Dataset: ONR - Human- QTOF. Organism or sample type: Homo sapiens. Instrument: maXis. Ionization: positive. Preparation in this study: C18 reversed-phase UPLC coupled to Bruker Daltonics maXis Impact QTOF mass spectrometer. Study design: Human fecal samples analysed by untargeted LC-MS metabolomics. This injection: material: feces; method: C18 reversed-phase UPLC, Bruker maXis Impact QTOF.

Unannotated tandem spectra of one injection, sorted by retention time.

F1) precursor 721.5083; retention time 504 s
137.1313:1 721.5073:100

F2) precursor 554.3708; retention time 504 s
283.2602:2 550.6447:2 551.3466:2 551.6324:17 552.6337:4 554.3707:100

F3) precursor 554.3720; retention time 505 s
550.6248:2 551.3480:1 551.6334:18 552.6323:4 554.3715:100

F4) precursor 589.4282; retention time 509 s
157.0988:1 393.3587:1 411.3619:33 412.3649:9 413.3667:1 519.2587:2 554.3760:2 587.5483:9 589.4300:100

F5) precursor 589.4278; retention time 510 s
411.3604:26 412.3672:5 413.3698:2 429.3730:3 519.2648:2 554.3719:1 587.5491:8 589.4299:100

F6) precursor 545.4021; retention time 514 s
216.9238:4 545.4036:100

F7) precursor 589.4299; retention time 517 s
587.5524:20 589.4287:100

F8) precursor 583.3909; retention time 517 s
356.3500:3 583.3928:100

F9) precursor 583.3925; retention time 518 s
450.2444:2 583.3932:100

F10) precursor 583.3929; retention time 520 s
80.9489:1 311.2899:1 581.4039:1 583.3929:100

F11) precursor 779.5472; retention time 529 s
777.5066:4 779.5506:100

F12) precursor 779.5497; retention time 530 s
591.5709:3 777.5026:6 779.5523:100

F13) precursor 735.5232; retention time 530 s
313.2721:9 314.2742:2 735.5243:100

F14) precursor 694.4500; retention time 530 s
158.9647:5 226.9502:8 283.2635:4 309.2763:9 676.4683:4 691.4974:86 692.5018:36 694.4479:100

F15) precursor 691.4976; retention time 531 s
226.9504:2 309.2817:3 691.4963:100

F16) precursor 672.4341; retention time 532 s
672.4350:100

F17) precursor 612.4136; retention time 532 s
80.9468:2 181.0890:1 255.2306:2 283.2647:7 284.2659:1 311.2957:3 505.3322:1 609.3635:2 612.4150:100

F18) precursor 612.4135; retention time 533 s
255.2294:1 283.2624:6 284.2669:2 610.5798:3 612.4130:100

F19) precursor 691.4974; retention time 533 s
309.2778:2 691.4979:100

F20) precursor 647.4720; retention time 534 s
612.4211:3 613.4144:1 647.4716:100

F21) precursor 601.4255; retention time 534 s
117.0902:30 157.1216:13 175.1309:24 200.9556:23 233.1734:22 313.1956:21 389.2508:100 390.2509:13 447.2954:70 448.2987:14 505.3368:58 506.3336:21 563.3772:46 564.3737:16

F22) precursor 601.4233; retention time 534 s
99.0795:21 117.0910:36 157.1136:22 175.1332:51 177.1153:21 313.1985:38 331.2103:34 371.2388:39 389.2498:100 447.2903:98 448.3018:29 505.3334:79 506.3426:32 563.3782:59

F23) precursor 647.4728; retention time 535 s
237.1076:1 359.2175:2 647.4698:100

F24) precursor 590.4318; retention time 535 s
87.0448:11 108.0844:4 117.0898:9 140.0667:3 175.1367:6 250.1811:4 359.2142:5 587.4163:19 587.5483:100 588.4196:13 588.5521:52

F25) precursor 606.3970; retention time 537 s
200.9506:2 206.8925:2 211.0945:2 283.2598:3 603.4446:100 604.4487:47 606.3958:58

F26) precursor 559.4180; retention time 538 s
123.0425:1 301.2127:9 557.3842:1 559.4179:100

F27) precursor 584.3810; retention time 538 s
255.2361:5 283.2648:5 558.0233:6 584.3827:100

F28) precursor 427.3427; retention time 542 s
109.0999:5 311.2997:6 333.0714:5 425.2881:10 427.3386:100

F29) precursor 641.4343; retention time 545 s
211.0960:2 283.2628:10 284.2628:3 311.2941:10 312.2976:3 638.5983:4 639.3976:2 639.4335:2 639.6073:2 641.4338:100

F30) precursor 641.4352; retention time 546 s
184.8889:1 283.2612:12 284.2692:2 311.2947:11 312.3021:3 313.2973:1 638.6127:3 639.4268:1 639.6121:2 641.4351:100

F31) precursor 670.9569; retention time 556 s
235.1301:5 242.8519:6 283.2628:18 311.2944:14 312.2943:10 483.3551:5 668.6149:12 669.4268:7 670.9551:100

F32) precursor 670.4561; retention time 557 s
283.2657:8 284.2661:3 311.2916:9 312.2992:6 667.4491:3 667.6318:2 670.4589:100

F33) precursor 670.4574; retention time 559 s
139.0752:1 191.0293:1 216.9246:1 283.2622:3 311.2958:5 312.2950:2 668.6169:1 670.4579:100

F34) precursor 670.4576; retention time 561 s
140.0683:1 211.0941:1 283.2696:2 311.2959:5 312.2967:2 667.4056:1 668.6255:1 670.4571:100

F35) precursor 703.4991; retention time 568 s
184.0695:6 226.9535:7 252.1298:5 313.2750:7 587.5500:6 699.9780:25 700.4811:30 700.9764:5 701.4738:11 703.5004:100

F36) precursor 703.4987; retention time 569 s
123.0407:8 197.0751:5 313.2797:5 387.2436:7 699.9789:100 700.4811:60 700.9783:14 701.4366:7 701.9899:6 703.4992:64

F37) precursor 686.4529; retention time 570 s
184.8962:7 387.2482:7 389.2521:7 447.2945:15 505.3401:8 563.3866:5 621.4181:6 683.4234:8 686.4501:100

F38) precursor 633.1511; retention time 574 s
223.0632:3 225.0595:2 287.0074:2 299.0623:2 355.0696:5 356.0719:3 357.0710:7 358.0638:3 359.0303:2 361.0313:3 372.1016:2 373.1005:2 631.4169:2 633.1523:100

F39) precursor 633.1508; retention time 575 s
225.0434:2 225.0645:1 281.0518:2 283.2601:2 285.0067:2 299.0599:2 300.0652:1 301.0586:2 355.0694:2 357.0678:7 358.0682:2 361.0210:2 373.1024:2 633.1523:100

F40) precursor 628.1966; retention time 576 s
223.0637:50 224.0643:11 225.0436:25 266.9958:17 281.0492:13 285.0101:48 299.0628:33 300.0634:11 341.0204:20 355.0697:100 356.0713:23 357.0653:11 359.0287:23 371.1015:22

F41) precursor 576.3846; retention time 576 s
123.0397:9 181.0845:8 573.4005:9 573.4460:10 574.4565:7 576.3845:100

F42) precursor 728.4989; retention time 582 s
313.2748:2 588.5527:3 686.4507:3 724.9752:2 728.4982:100

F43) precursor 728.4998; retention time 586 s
184.0736:1 195.0024:1 313.2743:2 447.3022:2 728.4987:100

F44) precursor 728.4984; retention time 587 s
184.0751:3 195.0066:2 313.2793:2 329.1877:2 564.3614:2 728.4995:100

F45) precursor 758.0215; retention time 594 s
158.9678:5 184.0730:36 195.0026:14 339.2879:34 367.3118:8 420.3304:6 504.7038:5 561.5201:5 755.5219:14 756.4984:8 758.0245:100

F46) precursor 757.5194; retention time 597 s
184.0715:5 195.0028:11 242.8472:2 339.2909:15 340.2921:3 385.1989:2 420.3200:2 617.5874:2 755.5219:5 757.5166:100

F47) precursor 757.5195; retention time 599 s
80.9497:3 124.0462:2 184.0727:11 195.0027:9 335.3257:2 339.2894:14 346.7901:2 420.3220:4 755.5032:4 757.5191:100

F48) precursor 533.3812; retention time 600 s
123.0421:8 184.8868:9 282.2822:13 531.3895:20 533.3807:100

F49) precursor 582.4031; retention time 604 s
80.9488:6 181.0848:6 184.8887:9 242.8505:6 277.1380:6 284.8162:6 342.7755:6 356.3582:6 578.6651:6 579.3594:7 579.4219:15 579.6708:23 580.4461:8 582.4011:100

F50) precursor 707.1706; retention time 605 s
123.0401:2 223.0644:3 285.0114:2 299.0652:1 301.0518:2 355.0705:5 356.0710:3 357.0659:4 359.0262:2 361.0258:1 362.0289:1 373.0999:1 430.0970:1 707.1687:100

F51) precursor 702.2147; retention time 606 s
223.0640:38 225.0430:22 266.9997:19 281.0493:16 285.0126:22 299.0612:43 341.0206:21 355.0705:100 356.0697:39 357.0651:25 359.0289:33 360.0289:17 371.0998:34 429.0873:20

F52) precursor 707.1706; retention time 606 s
223.0634:3 283.0513:2 284.8105:2 299.0600:2 300.0578:2 301.0587:2 313.2747:4 355.0667:2 356.0707:2 357.0693:5 358.0657:2 361.0245:2 431.0898:2 707.1693:100

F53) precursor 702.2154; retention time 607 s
223.0631:51 225.0458:15 281.0499:17 285.0081:24 299.0632:38 300.0663:15 341.0168:23 355.0694:100 356.0707:18 357.0679:21 359.0307:47 371.1047:20 429.0864:18 430.0934:11

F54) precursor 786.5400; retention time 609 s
123.0375:3 184.0732:73 185.0782:4 284.8122:5 341.3034:3 786.5403:100

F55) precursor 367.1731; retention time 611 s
123.0368:29 181.0862:25 183.0628:32 184.8889:31 193.0833:30 235.1352:24 284.2950:100 365.1936:30 367.1682:23

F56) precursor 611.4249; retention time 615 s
123.0413:8 181.0830:5 184.8900:11 217.0489:6 237.1064:5 255.1151:6 283.2633:13 310.3138:6 609.4217:6 609.4830:5 611.4238:100

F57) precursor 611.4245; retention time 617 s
101.0736:6 181.0835:10 184.8917:6 187.0431:6 197.0770:6 242.8534:6 251.1264:6 283.2619:14 284.2733:12 323.1540:7 611.4237:100

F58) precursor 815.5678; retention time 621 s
107.9684:6 115.1134:8 117.0908:9 157.1196:8 173.1534:16 177.0859:7 184.0714:14 185.1333:12 233.1757:8 237.2172:6 272.1960:7 399.7791:7 813.5736:7 815.5629:100

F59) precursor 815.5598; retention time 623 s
123.0399:6 173.1539:13 175.1369:5 181.0839:6 184.0720:6 185.1323:12 190.9009:6 342.7765:10 633.5773:6 815.5642:100

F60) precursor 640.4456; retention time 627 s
137.0569:7 190.9029:4 197.0779:4 283.2617:16 284.2656:5 284.8112:5 311.2974:7 636.9315:6 637.4644:7 638.6057:7 640.4459:100

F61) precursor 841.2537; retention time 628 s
173.1551:2 175.1310:2 483.2581:2 837.5259:2 841.2553:100

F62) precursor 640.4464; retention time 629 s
137.0571:5 138.9060:7 195.0898:5 209.0761:7 283.2651:40 284.8095:10 311.2957:26 636.9459:8 637.1893:8 637.4590:9 638.6190:6 640.4459:100

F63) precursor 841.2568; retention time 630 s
115.1109:2 165.0525:2 173.1508:2 342.7750:2 841.2523:100

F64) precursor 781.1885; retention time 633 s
223.0628:3 283.0526:3 299.0638:4 300.0603:2 301.0577:2 355.0716:7 356.0728:6 357.0666:8 358.0652:2 359.0272:2 371.0987:2 373.1000:2 431.0859:2 781.1880:100

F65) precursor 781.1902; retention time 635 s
223.0638:3 281.0526:3 299.0604:3 300.0604:3 301.0572:3 343.0165:3 355.0706:8 356.0713:7 357.0683:11 358.0688:3 359.0251:3 360.0261:3 372.1074:3 781.1891:100

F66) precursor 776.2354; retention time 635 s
223.0626:32 281.0508:17 285.0077:18 297.0828:18 299.0599:43 300.0657:13 341.0190:15 355.0702:100 356.0702:26 357.0688:20 359.0282:37 360.0258:11 371.1004:34 429.0868:27

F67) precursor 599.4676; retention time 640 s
95.0863:3 107.9656:3 137.0576:3 173.0810:3 181.0821:3 209.0769:6 237.1091:5 304.9696:3 315.1845:3 317.1710:5 411.3622:100 412.3672:39 413.3700:12 597.3098:3

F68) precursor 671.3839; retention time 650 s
137.0572:7 163.0715:5 181.0835:7 245.1165:5 311.1475:7 311.2879:10 361.0267:5 365.1996:5 669.3379:6 669.4612:11 671.3846:100

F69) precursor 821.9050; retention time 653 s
115.1134:7 117.0911:11 173.1526:8 186.1211:9 211.0986:4 233.1740:5 821.9069:100

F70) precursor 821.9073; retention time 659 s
107.9659:4 115.1114:6 117.0911:8 140.0676:4 173.1544:19 175.1353:7 197.0781:4 417.1919:4 818.4312:5 819.5205:5 821.9072:100

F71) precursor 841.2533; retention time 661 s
81.0312:1 115.1110:2 267.1191:1 821.5859:1 821.9008:1 838.5354:2 839.5559:1 841.2551:100

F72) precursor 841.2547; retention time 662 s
115.1091:2 173.1528:2 181.0803:1 211.0935:1 289.2371:1 821.5676:1 838.5496:1 839.6040:1 841.2561:100

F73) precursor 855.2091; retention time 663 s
223.0640:9 225.0459:8 285.0106:11 299.0598:9 300.0574:8 355.0698:25 356.0732:22 357.0679:16 358.0672:8 359.0292:7 361.0335:8 371.1033:9 373.0970:11 855.2087:100

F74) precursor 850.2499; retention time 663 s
223.0632:36 267.0004:11 285.0071:14 299.0616:31 300.0611:13 355.0713:100 356.0687:36 357.0648:25 359.0282:45 371.1021:54 372.1035:15 429.0892:23 430.0899:11 445.1178:11

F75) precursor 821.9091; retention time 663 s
115.1116:9 117.0912:9 173.1537:8 255.1181:4 313.1963:5 821.9088:100

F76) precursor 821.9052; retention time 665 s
117.0913:18 137.0536:5 173.1543:5 175.1317:8 211.0963:4 821.9088:100

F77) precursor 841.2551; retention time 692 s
173.1522:1 185.1320:1 226.9507:1 231.1954:1 243.1758:1 301.2188:1 321.1317:1 839.3491:1 841.2545:100

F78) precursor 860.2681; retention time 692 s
840.9155:22 841.2523:29 841.5892:29 856.5871:11 857.2131:8 860.2665:100

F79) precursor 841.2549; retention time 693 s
115.1121:1 123.0417:1 173.1531:3 209.0762:1 214.1547:1 235.1332:1 311.1473:1 428.7977:1 821.5903:1 822.2504:1 822.8936:1 839.5718:1 841.2540:100

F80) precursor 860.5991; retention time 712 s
197.0796:5 216.9232:3 840.9172:12 841.2499:16 841.5937:17 841.9282:5 842.2653:5 845.3126:4 858.1465:3 858.6203:3 860.6009:100

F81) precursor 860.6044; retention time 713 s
181.0864:4 226.9518:3 840.9338:15 841.2574:20 841.5879:17 841.9196:10 860.6024:100

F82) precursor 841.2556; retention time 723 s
173.1513:1 185.1343:1 231.1970:1 371.2427:1 408.7776:1 559.5148:1 841.2544:100

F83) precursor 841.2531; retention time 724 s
81.0306:1 115.1111:1 173.1505:2 214.1529:1 216.9221:1 243.1795:1 429.2924:1 836.4764:1 841.2556:100

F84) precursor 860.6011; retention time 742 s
173.1543:2 226.9518:2 840.9197:8 841.2524:13 841.5921:5 841.9214:4 858.6163:2 860.6024:100

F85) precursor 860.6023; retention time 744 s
214.1523:1 840.9185:6 841.2567:8 841.5848:7 841.9290:5 857.5848:2 858.6304:2 860.6022:100

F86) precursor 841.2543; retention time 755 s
115.1115:1 158.9627:1 173.1536:1 185.1309:1 822.5401:1 836.3614:1 841.2551:100

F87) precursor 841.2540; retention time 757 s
173.1557:1 837.5527:1 841.2537:100

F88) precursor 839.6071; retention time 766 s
173.1544:100 181.0828:61 214.1577:85 226.9501:97 408.2772:77 836.6027:91

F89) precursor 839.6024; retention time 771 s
173.1518:100 214.1576:50 226.9494:68 836.5665:60

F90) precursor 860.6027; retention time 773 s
115.1130:1 173.1528:1 214.1557:1 840.9213:4 841.2519:5 841.5994:3 841.9214:1 842.2574:1 858.6243:1 858.9694:2 860.6031:100

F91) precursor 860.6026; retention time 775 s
173.1514:2 226.9509:2 379.2518:1 486.3296:1 840.9188:3 841.2615:6 841.5882:3 841.9202:1 860.6019:100
